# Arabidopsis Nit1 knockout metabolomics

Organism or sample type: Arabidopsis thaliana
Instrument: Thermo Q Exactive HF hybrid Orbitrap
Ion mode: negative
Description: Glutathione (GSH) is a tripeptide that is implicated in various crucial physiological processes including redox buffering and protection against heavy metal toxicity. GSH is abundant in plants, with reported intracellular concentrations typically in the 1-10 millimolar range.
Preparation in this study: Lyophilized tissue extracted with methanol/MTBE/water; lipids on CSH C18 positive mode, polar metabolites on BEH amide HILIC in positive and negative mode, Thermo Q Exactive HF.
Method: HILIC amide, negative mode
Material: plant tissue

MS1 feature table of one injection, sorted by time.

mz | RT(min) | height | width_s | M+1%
336.859 | 0.02 | 9.8e5 | 2 | -
61.987 | 0.03 | 3.8e6 | 2 | -
170.870 | 0.03 | 4.0e5 | 10 | -
61.987 | 0.06 | 3.8e6 | 1 | -
160.841 | 0.08 | 2.5e6 | 11 | -
101.023 | 0.08 | 2.4e5 | 3 | -
101.023 | 0.13 | 2.6e5 | 4 | -
119.946 | 0.15 | 4.0e5 | 4 | -
119.946 | 0.20 | 4.8e5 | 2 | -
101.023 | 0.20 | 2.6e5 | 2 | -
132.867 | 0.23 | 6.2e5 | 6 | -
119.946 | 0.23 | 5.2e5 | 6 | -
92.927 | 0.25 | 2.8e5 | 6 | -
160.841 | 0.27 | 2.0e6 | 3 | -
115.920 | 0.27 | 2.7e5 | 3 | -
132.867 | 0.31 | 5.8e5 | 2 | -
119.946 | 0.32 | 5.5e5 | 2 | -
101.023 | 0.33 | 2.4e5 | 11 | -
160.841 | 0.35 | 1.8e6 | 8 | -
146.938 | 0.35 | 7.1e5 | 8 | -
146.965 | 0.36 | 9.9e5 | 19 | -
89.023 | 0.41 | 2.5e5 | 6 | -
133.013 | 0.45 | 3.0e5 | 3 | -
146.965 | 0.46 | 1.0e6 | 5 | -
100.932 | 0.47 | 1.6e6 | 9 | -
116.927 | 0.47 | 5.9e5 | 7 | -
259.816 | 0.49 | 3.5e5 | 55 | -
92.927 | 0.49 | 3.0e5 | 16 | -
146.938 | 0.49 | 5.8e5 | 2 | -
132.867 | 0.49 | 4.6e5 | 6 | -
116.927 | 0.54 | 7.5e5 | 5 | -
133.013 | 0.56 | 2.7e5 | 6 | -
115.920 | 0.62 | 7.6e5 | 34 | -
101.933 | 0.62 | 2.8e5 | 32 | -
100.932 | 0.63 | 2.2e6 | 15 | -
119.946 | 0.63 | 6.0e5 | 12 | -
132.867 | 0.64 | 4.4e5 | 14 | -
116.927 | 0.66 | 8.4e5 | 10 | -
160.841 | 0.69 | 1.0e6 | 12 | -
146.965 | 0.72 | 1.1e6 | 18 | -
144.922 | 0.72 | 7.2e5 | 27 | -
119.946 | 0.72 | 5.7e5 | 4 | -
162.939 | 0.72 | 2.7e5 | 46 | -
165.020 | 0.73 | 5.3e5 | 2 | 8
237.017 | 0.73 | 2.9e5 | 2 | 12
91.003 | 0.74 | 1.5e6 | 2 | -
141.020 | 0.74 | 1.8e6 | 2 | 7
239.032 | 0.74 | 3.4e5 | 3 | 10
116.024 | 0.74 | 2.8e5 | 1 | -
118.004 | 0.75 | 1.5e6 | 2 | 5
161.010 | 0.75 | 1.1e6 | 3 | 7
116.927 | 0.75 | 8.1e5 | 2 | -
109.998 | 0.76 | 1.2e6 | 2 | -
61.987 | 0.77 | 3.9e6 | 2 | -
116.024 | 0.77 | 7.9e5 | 2 | 7
112.985 | 0.77 | 4.1e5 | 2 | -
108.985 | 0.78 | 1.8e6 | 3 | 4
305.943 | 0.78 | 7.0e5 | 2 | -
119.946 | 0.78 | 4.7e5 | 2 | -
144.019 | 0.78 | 4.1e5 | 4 | 6
116.927 | 0.79 | 6.8e5 | 2 | -
87.002 | 0.79 | 4.4e5 | 1 | -
117.020 | 0.79 | 3.8e5 | 2 | 5
100.945 | 0.79 | 3.8e5 | 1 | -
61.987 | 0.80 | 4.0e6 | 2 | -
98.948 | 0.80 | 1.2e6 | 2 | -
489.278 | 0.80 | 5.3e5 | 2 | 30
118.015 | 0.80 | 5.0e5 | 1 | -
148.952 | 0.80 | 4.4e5 | 2 | -
61.987 | 0.81 | 3.7e6 | 3 | -
132.019 | 0.81 | 2.0e6 | 2 | 7
98.948 | 0.81 | 2.9e5 | 1 | -
112.998 | 0.81 | 2.6e5 | 1 | -
83.990 | 0.82 | 5.5e5 | 2 | -
146.965 | 0.83 | 8.8e5 | 3 | -
116.927 | 0.83 | 7.1e5 | 5 | -
119.946 | 0.83 | 5.5e5 | 5 | -
111.985 | 0.83 | 3.3e5 | 2 | -
195.920 | 0.84 | 1.1e6 | 2 | -
168.019 | 0.84 | 3.4e5 | 2 | -
132.867 | 0.85 | 4.0e5 | 6 | -
98.955 | 0.86 | 3.2e5 | 3 | -
160.841 | 0.87 | 9.0e5 | 5 | -
197.807 | 0.88 | 1.6e6 | 59 | -
195.810 | 0.88 | 1.3e6 | 59 | -
146.965 | 0.88 | 8.4e5 | 7 | -
165.040 | 0.88 | 3.7e5 | 4 | -
239.060 | 0.88 | 3.6e5 | 3 | -
92.927 | 0.88 | 3.4e5 | 21 | -
313.079 | 0.88 | 2.9e5 | 2 | -
347.007 | 0.89 | 3.1e5 | 2 | -
94.012 | 0.89 | 2.7e5 | 2 | -
275.950 | 0.90 | 4.9e5 | 2 | -
144.922 | 0.91 | 7.2e5 | 12 | -
119.946 | 0.91 | 5.4e5 | 9 | -
227.892 | 0.91 | 4.4e5 | 2 | -
109.998 | 0.91 | 2.8e5 | 2 | -
65.013 | 0.92 | 1.7e6 | 1 | 7
233.155 | 0.92 | 3.0e5 | 2 | -
458.103 | 0.93 | 9.0e5 | 2 | 24
199.804 | 0.93 | 7.6e5 | 59 | -
473.283 | 0.93 | 2.6e5 | 2 | 28
116.024 | 0.94 | 1.6e6 | 2 | 6
160.841 | 0.94 | 1.2e6 | 3 | -
118.040 | 0.94 | 1.2e6 | 2 | 6
156.056 | 0.94 | 3.2e5 | 3 | -
147.030 | 0.94 | 3.1e5 | 2 | -
130.040 | 0.94 | 2.6e6 | 2 | 7
144.056 | 0.94 | 7.6e5 | 2 | 7
132.867 | 0.94 | 6.9e5 | 3 | -
142.040 | 0.94 | 5.1e5 | 2 | 8
140.024 | 0.94 | 4.7e5 | 3 | -
164.046 | 0.95 | 2.3e6 | 2 | 6
100.932 | 0.95 | 2.2e6 | 19 | -
239.060 | 0.95 | 1.1e6 | 2 | -
116.927 | 0.95 | 7.9e5 | 9 | -
353.910 | 0.95 | 6.5e5 | 2 | -
112.984 | 0.95 | 6.0e5 | 14 | -
226.996 | 0.95 | 4.5e5 | 4 | 6
133.013 | 0.95 | 4.2e5 | 16 | 5
92.032 | 0.95 | 3.9e5 | 2 | -
239.129 | 0.95 | 3.8e5 | 2 | 20
444.106 | 0.95 | 3.2e5 | 2 | 20
153.868 | 0.95 | 2.8e5 | 11 | -
128.958 | 0.95 | 2.7e5 | 15 | -
223.028 | 0.95 | 2.6e5 | 2 | -
121.040 | 0.96 | 2.7e6 | 2 | 6
107.024 | 0.96 | 1.6e6 | 2 | -
255.822 | 0.96 | 1.1e6 | 55 | -
257.819 | 0.96 | 1.0e6 | 55 | -
231.932 | 0.96 | 9.1e5 | 59 | -
151.947 | 0.96 | 2.9e5 | 2 | -
187.941 | 0.96 | 2.5e5 | 57 | -
474.080 | 0.97 | 5.2e5 | 2 | 19
183.102 | 0.97 | 4.6e5 | 2 | -
417.062 | 0.98 | 8.8e5 | 2 | -
187.051 | 0.98 | 8.4e5 | 2 | -
169.040 | 0.98 | 7.1e5 | 2 | -
132.056 | 0.98 | 4.7e5 | 2 | 7
108.019 | 0.98 | 3.8e5 | 2 | -
339.200 | 0.98 | 3.5e5 | 3 | -
66.008 | 0.99 | 2.2e6 | 2 | -
88.969 | 0.99 | 8.3e5 | 2 | -
120.056 | 0.99 | 6.1e5 | 2 | -
185.017 | 0.99 | 5.2e5 | 2 | -
321.211 | 0.99 | 4.3e5 | 2 | -
157.051 | 0.99 | 2.4e5 | 3 | -
152.028 | 1.00 | 1.8e6 | 2 | 5
116.024 | 1.00 | 6.4e5 | 2 | -
267.124 | 1.00 | 6.4e5 | 2 | -
307.195 | 1.00 | 5.5e5 | 2 | 11
134.035 | 1.01 | 1.0e6 | 3 | 7
162.041 | 1.01 | 7.1e5 | 2 | -
239.092 | 1.01 | 4.7e5 | 2 | 15
122.035 | 1.01 | 4.4e5 | 2 | -
148.051 | 1.01 | 4.0e5 | 3 | -
211.024 | 1.01 | 3.0e5 | 2 | -
293.180 | 1.02 | 2.2e6 | 2 | 16
138.012 | 1.02 | 8.9e5 | 2 | -
151.112 | 1.02 | 4.6e5 | 2 | -
195.102 | 1.02 | 4.6e5 | 2 | -
337.206 | 1.02 | 4.1e5 | 2 | -
335.953 | 1.02 | 3.1e5 | 2 | -
92.024 | 1.02 | 3.0e5 | 1 | -
204.066 | 1.02 | 2.9e5 | 2 | -
210.008 | 1.02 | 3.3e6 | 2 | -
138.019 | 1.02 | 8.2e5 | 2 | -
212.004 | 1.02 | 4.4e5 | 2 | -
98.023 | 1.02 | 2.7e5 | 2 | -
268.943 | 1.02 | 2.6e5 | 2 | -
122.035 | 1.03 | 2.3e6 | 1 | 6
95.024 | 1.03 | 2.2e6 | 2 | 5
109.040 | 1.03 | 1.8e6 | 3 | 5
279.164 | 1.03 | 3.6e5 | 2 | -
69.008 | 1.03 | 3.1e5 | 2 | -
120.019 | 1.03 | 2.9e5 | 2 | -
80.024 | 1.03 | 2.5e5 | 2 | -
106.040 | 1.04 | 1.4e6 | 2 | 5
98.024 | 1.04 | 1.0e6 | 2 | 4
309.174 | 1.04 | 6.0e5 | 2 | 17
112.936 | 1.04 | 5.0e5 | 1 | -
218.817 | 1.04 | 4.4e5 | 1 | -
220.814 | 1.04 | 4.0e5 | 1 | -
111.928 | 1.04 | 3.9e5 | 3 | -
272.006 | 1.05 | 3.2e6 | 2 | -
84.985 | 1.05 | 1.1e6 | 2 | -
264.830 | 1.05 | 8.5e5 | 1 | -
92.024 | 1.05 | 7.0e5 | 3 | 4
274.002 | 1.05 | 3.0e5 | 2 | -
158.900 | 1.06 | 5.9e5 | 1 | 7
353.013 | 1.06 | 4.7e5 | 2 | 14
174.055 | 1.06 | 2.5e5 | 3 | -
199.881 | 1.06 | 3.7e6 | 3 | -
178.880 | 1.06 | 2.6e6 | 4 | -
180.878 | 1.06 | 1.1e6 | 4 | -
138.940 | 1.06 | 1.0e6 | 3 | -
285.841 | 1.06 | 5.3e5 | 2 | -
200.881 | 1.06 | 4.6e5 | 3 | -
154.914 | 1.06 | 3.5e5 | 2 | -
227.865 | 1.06 | 3.5e5 | 2 | -
201.876 | 1.06 | 3.1e5 | 3 | 12
155.906 | 1.06 | 2.9e5 | 2 | 12
142.952 | 1.06 | 2.8e5 | 3 | -
160.920 | 1.06 | 2.6e5 | 2 | -
121.028 | 1.07 | 2.0e6 | 2 | 7
162.981 | 1.08 | 8.3e5 | 2 | -
118.991 | 1.08 | 7.3e5 | 2 | -
307.922 | 1.09 | 2.5e6 | 2 | 5
264.830 | 1.09 | 1.9e6 | 2 | -
206.854 | 1.09 | 1.0e6 | 4 | -
266.827 | 1.09 | 8.0e5 | 2 | -
353.201 | 1.09 | 3.9e5 | 2 | -
299.034 | 1.09 | 1.6e6 | 3 | 12
241.823 | 1.09 | 8.7e5 | 2 | -
243.820 | 1.09 | 6.2e5 | 2 | -
208.851 | 1.09 | 3.6e5 | 4 | -
301.835 | 1.09 | 3.0e5 | 2 | -
134.894 | 1.09 | 2.7e5 | 9 | -
339.265 | 1.10 | 3.7e6 | 2 | 21
107.024 | 1.10 | 1.7e6 | 2 | -
402.261 | 1.10 | 1.1e6 | 2 | 22
183.848 | 1.10 | 8.1e5 | 3 | -
375.242 | 1.10 | 7.0e5 | 2 | -
278.829 | 1.10 | 4.8e5 | 3 | -
185.845 | 1.10 | 4.7e5 | 3 | -
220.814 | 1.10 | 4.4e5 | 2 | -
218.817 | 1.10 | 4.2e5 | 2 | -
280.825 | 1.10 | 3.3e5 | 3 | -
176.874 | 1.10 | 3.2e5 | 3 | -
166.050 | 1.10 | 2.6e5 | 2 | -
377.239 | 1.10 | 2.5e5 | 2 | -
100.932 | 1.11 | 2.4e6 | 8 | -
387.052 | 1.11 | 1.7e6 | 2 | 19
144.922 | 1.11 | 6.8e5 | 11 | -
155.873 | 1.11 | 3.8e5 | 4 | -
226.996 | 1.11 | 2.9e5 | 3 | -
255.054 | 1.11 | 2.9e5 | 1 | -
101.933 | 1.11 | 2.7e5 | 7 | -
101.023 | 1.12 | 1.1e6 | 2 | 5
160.841 | 1.12 | 9.2e5 | 4 | 3
255.822 | 1.12 | 8.6e5 | 4 | -
257.819 | 1.12 | 8.3e5 | 3 | -
259.816 | 1.12 | 2.8e5 | 3 | -
164.835 | 1.12 | 2.5e5 | 4 | -
213.015 | 1.12 | 2.5e5 | 2 | -
115.920 | 1.13 | 6.2e5 | 8 | -
106.040 | 1.13 | 5.4e5 | 2 | -
112.984 | 1.13 | 4.6e5 | 5 | -
120.056 | 1.13 | 4.0e5 | 2 | -
267.160 | 1.13 | 3.5e5 | 2 | 14
213.040 | 1.13 | 3.4e5 | 2 | -
311.169 | 1.14 | 8.3e5 | 4 | -
92.024 | 1.14 | 3.6e5 | 2 | -
271.228 | 1.14 | 3.2e5 | 2 | -
139.039 | 1.14 | 3.0e5 | 2 | -
205.035 | 1.14 | 2.9e5 | 2 | -
89.023 | 1.15 | 4.1e5 | 5 | -
174.015 | 1.15 | 2.5e5 | 2 | -
72.992 | 1.15 | 1.7e6 | 1 | -
146.996 | 1.15 | 5.4e5 | 2 | -
112.985 | 1.15 | 4.6e5 | 5 | -
200.020 | 1.16 | 2.9e6 | 3 | 9
99.008 | 1.16 | 1.3e6 | 2 | -
197.807 | 1.16 | 1.3e6 | 7 | 2
195.810 | 1.16 | 1.1e6 | 7 | -
115.003 | 1.16 | 1.0e6 | 2 | -
259.003 | 1.16 | 7.8e5 | 3 | 8
154.998 | 1.16 | 5.9e5 | 2 | -
145.013 | 1.16 | 5.7e5 | 3 | -
164.899 | 1.16 | 5.3e5 | 2 | -
100.003 | 1.16 | 4.5e5 | 2 | -
119.946 | 1.16 | 3.4e5 | 6 | -
187.006 | 1.16 | 2.7e5 | 3 | -
139.998 | 1.16 | 2.7e5 | 2 | -
138.019 | 1.17 | 2.3e6 | 2 | 7
258.044 | 1.17 | 6.1e5 | 2 | 9
211.097 | 1.18 | 4.6e5 | 3 | -
208.969 | 1.19 | 3.2e6 | 2 | 5
127.003 | 1.19 | 5.0e5 | 2 | 7
419.067 | 1.19 | 4.8e5 | 2 | -
129.055 | 1.19 | 4.5e5 | 2 | -
121.028 | 1.19 | 3.1e5 | 2 | -
168.029 | 1.19 | 2.4e5 | 2 | -
108.019 | 1.19 | 1.2e6 | 2 | -
255.822 | 1.19 | 6.7e5 | 2 | -
257.819 | 1.19 | 6.2e5 | 2 | -
187.860 | 1.19 | 5.1e5 | 2 | -
186.040 | 1.19 | 4.7e5 | 2 | -
343.213 | 1.19 | 3.6e5 | 2 | -
189.857 | 1.19 | 3.1e5 | 2 | -
239.129 | 1.20 | 7.1e5 | 2 | -
370.070 | 1.20 | 5.5e5 | 1 | -
151.039 | 1.20 | 3.6e5 | 2 | -
173.117 | 1.20 | 3.2e5 | 2 | -
270.208 | 1.21 | 1.1e6 | 2 | 17
381.943 | 1.22 | 6.6e5 | 1 | -
334.093 | 1.22 | 6.1e5 | 2 | 20
243.160 | 1.22 | 2.5e5 | 2 | -
226.830 | 1.23 | 4.1e6 | 2 | -
380.714 | 1.23 | 4.0e6 | 2 | -
276.799 | 1.23 | 3.8e6 | 2 | -
327.907 | 1.23 | 2.6e6 | 2 | -
563.554 | 1.23 | 2.0e6 | 2 | -
254.916 | 1.23 | 1.6e6 | 2 | -
327.932 | 1.23 | 1.5e6 | 3 | -
337.740 | 1.23 | 1.4e6 | 2 | -
292.773 | 1.23 | 9.3e5 | 2 | -
531.629 | 1.23 | 9.1e5 | 2 | -
438.649 | 1.23 | 8.0e5 | 2 | -
253.809 | 1.23 | 5.5e5 | 2 | -
227.830 | 1.23 | 4.5e5 | 2 | -
318.932 | 1.23 | 4.5e5 | 2 | -
440.645 | 1.23 | 4.4e5 | 2 | -
434.654 | 1.23 | 4.4e5 | 2 | -
255.833 | 1.23 | 3.3e5 | 2 | -
313.839 | 1.23 | 3.2e5 | 2 | -
472.845 | 1.23 | 3.2e5 | 2 | -
371.872 | 1.23 | 2.8e5 | 2 | -
383.969 | 1.23 | 2.8e5 | 2 | -
224.835 | 1.23 | 2.8e5 | 2 | -
296.953 | 1.23 | 2.6e5 | 2 | -
316.739 | 1.23 | 2.3e6 | 3 | -
318.737 | 1.23 | 1.0e6 | 3 | -
471.618 | 1.23 | 8.7e5 | 2 | -
198.004 | 1.23 | 7.7e5 | 2 | -
245.804 | 1.23 | 5.6e5 | 2 | -
473.615 | 1.23 | 3.6e5 | 2 | -
637.361 | 1.23 | 2.6e5 | 2 | -
461.063 | 1.23 | 2.5e5 | 2 | -
169.040 | 1.23 | 2.4e5 | 3 | -
344.713 | 1.24 | 1.4e6 | 3 | -
315.181 | 1.24 | 7.8e5 | 2 | -
439.694 | 1.24 | 5.3e5 | 3 | -
346.711 | 1.24 | 4.9e5 | 3 | -
196.976 | 1.24 | 4.7e5 | 1 | -
398.958 | 1.24 | 4.6e5 | 2 | -
379.682 | 1.24 | 4.3e5 | 3 | -
213.963 | 1.24 | 3.4e5 | 2 | -
623.345 | 1.24 | 3.4e5 | 1 | -
381.679 | 1.24 | 2.8e5 | 3 | -
77.792 | 1.24 | 2.5e5 | 2 | -
293.070 | 1.25 | 9.6e5 | 2 | -
252.778 | 1.25 | 6.9e5 | 2 | -
171.065 | 1.25 | 4.4e5 | 4 | -
167.038 | 1.25 | 4.0e5 | 1 | -
257.819 | 1.25 | 3.6e5 | 1 | -
289.744 | 1.25 | 3.5e5 | 2 | -
279.797 | 1.25 | 3.4e5 | 1 | -
255.822 | 1.25 | 3.3e5 | 1 | -
349.755 | 1.25 | 2.6e5 | 3 | -
91.002 | 1.25 | 2.0e6 | 75 | -
240.996 | 1.25 | 1.1e6 | 2 | -
177.040 | 1.25 | 8.8e5 | 2 | -
251.096 | 1.25 | 3.9e5 | 2 | -
287.747 | 1.25 | 3.8e5 | 2 | -
160.039 | 1.25 | 2.9e5 | 2 | -
131.034 | 1.25 | 2.4e5 | 2 | -
353.088 | 1.25 | 2.4e5 | 2 | -
226.978 | 1.26 | 4.0e6 | 2 | -
215.019 | 1.26 | 1.5e6 | 2 | 7
114.989 | 1.26 | 7.0e5 | 2 | -
261.025 | 1.26 | 5.7e5 | 2 | 8
187.024 | 1.26 | 4.6e5 | 3 | -
127.039 | 1.26 | 4.4e5 | 2 | -
314.013 | 1.26 | 3.8e5 | 2 | -
495.076 | 1.27 | 1.4e6 | 2 | 20
115.039 | 1.27 | 5.1e5 | 2 | -
508.995 | 1.28 | 1.2e6 | 2 | 14
278.153 | 1.28 | 8.0e5 | 2 | 14
185.035 | 1.28 | 7.3e5 | 2 | -
291.091 | 1.28 | 5.9e5 | 2 | -
819.528 | 1.28 | 3.6e5 | 2 | -
289.020 | 1.28 | 3.2e5 | 2 | -
153.868 | 1.28 | 2.5e5 | 4 | -
139.039 | 1.28 | 4.0e6 | 2 | 7
381.083 | 1.28 | 3.8e6 | 2 | 16
129.018 | 1.28 | 3.6e6 | 2 | 6
417.060 | 1.28 | 3.3e6 | 2 | 17
236.005 | 1.28 | 2.6e6 | 2 | 7
128.034 | 1.28 | 2.0e6 | 8 | -
210.982 | 1.28 | 1.9e6 | 2 | 7
300.922 | 1.28 | 1.8e6 | 2 | 7
151.039 | 1.28 | 1.8e6 | 2 | 7
444.079 | 1.28 | 1.4e6 | 2 | -
173.008 | 1.28 | 1.3e6 | 2 | 6
197.807 | 1.28 | 1.2e6 | 6 | -
195.810 | 1.28 | 1.1e6 | 6 | -
99.008 | 1.28 | 1.0e6 | 2 | -
133.991 | 1.28 | 9.0e5 | 1 | -
169.013 | 1.28 | 8.7e5 | 2 | -
416.193 | 1.28 | 8.0e5 | 2 | -
111.008 | 1.28 | 7.9e5 | 2 | -
199.804 | 1.28 | 6.5e5 | 5 | -
215.129 | 1.28 | 6.4e5 | 2 | -
68.013 | 1.28 | 5.3e5 | 7 | -
60.544 | 1.28 | 5.2e5 | 2 | -
427.088 | 1.28 | 5.1e5 | 2 | -
169.050 | 1.28 | 4.9e5 | 3 | -
85.028 | 1.28 | 4.6e5 | 2 | -
395.062 | 1.28 | 4.6e5 | 2 | -
